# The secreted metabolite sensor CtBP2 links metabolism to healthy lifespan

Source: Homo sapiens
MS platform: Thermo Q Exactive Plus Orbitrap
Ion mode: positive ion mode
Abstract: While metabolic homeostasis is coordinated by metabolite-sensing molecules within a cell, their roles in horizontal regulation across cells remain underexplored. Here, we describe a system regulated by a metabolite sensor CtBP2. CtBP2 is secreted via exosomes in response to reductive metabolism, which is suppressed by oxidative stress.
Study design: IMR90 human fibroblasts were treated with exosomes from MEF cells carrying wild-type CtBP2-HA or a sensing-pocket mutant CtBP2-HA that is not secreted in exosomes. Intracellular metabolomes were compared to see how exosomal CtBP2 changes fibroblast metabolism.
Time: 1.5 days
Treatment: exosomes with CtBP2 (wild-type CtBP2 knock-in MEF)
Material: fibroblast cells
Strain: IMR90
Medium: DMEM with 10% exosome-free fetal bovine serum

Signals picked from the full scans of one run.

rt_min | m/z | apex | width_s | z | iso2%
21.06 | 132.958 | 1.9e4 | 6 | - | -
21.08 | 113.060 | 1.4e4 | 9 | - | -
21.10 | 141.091 | 1.6e4 | 7 | - | -
21.14 | 118.086 | 1.3e5 | 2 | - | -
21.15 | 129.054 | 1.3e4 | 6 | - | -
21.16 | 118.086 | 1.3e5 | 3 | - | -
21.18 | 113.060 | 1.3e4 | 4 | - | -
21.20 | 141.091 | 1.4e4 | 9 | - | -
21.20 | 69.113 | 4.8e4 | 4 | - | -
21.20 | 132.958 | 1.8e4 | 5 | - | -
21.23 | 74.096 | 5.2e4 | 12 | - | -
21.23 | 132.958 | 2.1e4 | 3 | - | -
21.27 | 87.080 | 3.8e4 | 45 | - | -
21.27 | 69.113 | 5.5e4 | 24 | - | -
21.28 | 118.086 | 1.3e5 | 8 | - | -
21.29 | 132.958 | 2.0e4 | 11 | - | -
21.31 | 129.054 | 1.4e4 | 20 | - | -
21.33 | 141.091 | 1.6e4 | 8 | 1 | -
21.37 | 65.060 | 1.3e5 | 16 | - | -
21.37 | 113.060 | 1.5e4 | 9 | - | -
21.40 | 69.113 | 5.5e4 | 12 | - | -
21.40 | 61.028 | 2.9e4 | 42 | - | -
21.40 | 387.146 | 4.1e4 | 53 | - | -
21.40 | 165.076 | 2.6e4 | 19 | - | -
21.41 | 118.086 | 1.3e5 | 6 | - | -
21.42 | 169.086 | 1.2e4 | 7 | - | -
21.43 | 113.060 | 1.3e4 | 6 | - | -
21.46 | 118.086 | 1.3e5 | 11 | - | -
21.46 | 141.091 | 1.6e4 | 18 | - | -
21.47 | 74.096 | 5.4e4 | 36 | - | -
21.47 | 168.979 | 5.3e4 | 19 | - | -
21.48 | 132.958 | 2.1e4 | 4 | - | -
21.48 | 99.044 | 1.4e4 | 37 | - | -
21.53 | 132.958 | 2.1e4 | 10 | - | -
21.56 | 65.060 | 1.3e5 | 25 | - | -
21.58 | 69.113 | 5.6e4 | 6 | - | -
21.59 | 69.112 | 1.5e4 | 5 | - | -
21.61 | 167.013 | 3.4e4 | 50 | - | -
21.62 | 113.060 | 1.3e4 | 4 | - | -
21.65 | 69.113 | 5.3e4 | 8 | - | -
21.65 | 170.980 | 1.5e4 | 25 | - | -
21.65 | 129.054 | 1.2e4 | 8 | - | -
21.70 | 118.086 | 1.3e5 | 9 | - | -
21.78 | 165.076 | 2.6e4 | 16 | - | -
21.78 | 115.075 | 1.6e4 | 235 | - | -
21.78 | 113.060 | 1.3e4 | 10 | - | -
21.78 | 169.086 | 1.2e4 | 9 | - | -
21.82 | 141.091 | 1.5e4 | 9 | - | -
21.85 | 118.086 | 1.3e5 | 3 | - | -
21.85 | 141.091 | 1.6e4 | 3 | - | -
21.91 | 141.091 | 1.5e4 | 3 | - | -
21.92 | 169.086 | 1.2e4 | 5 | - | -
21.95 | 118.086 | 1.3e5 | 3 | - | -
21.95 | 113.060 | 1.3e4 | 4 | - | -
21.96 | 69.113 | 5.3e4 | 4 | - | -
21.97 | 129.054 | 1.3e4 | 15 | - | -
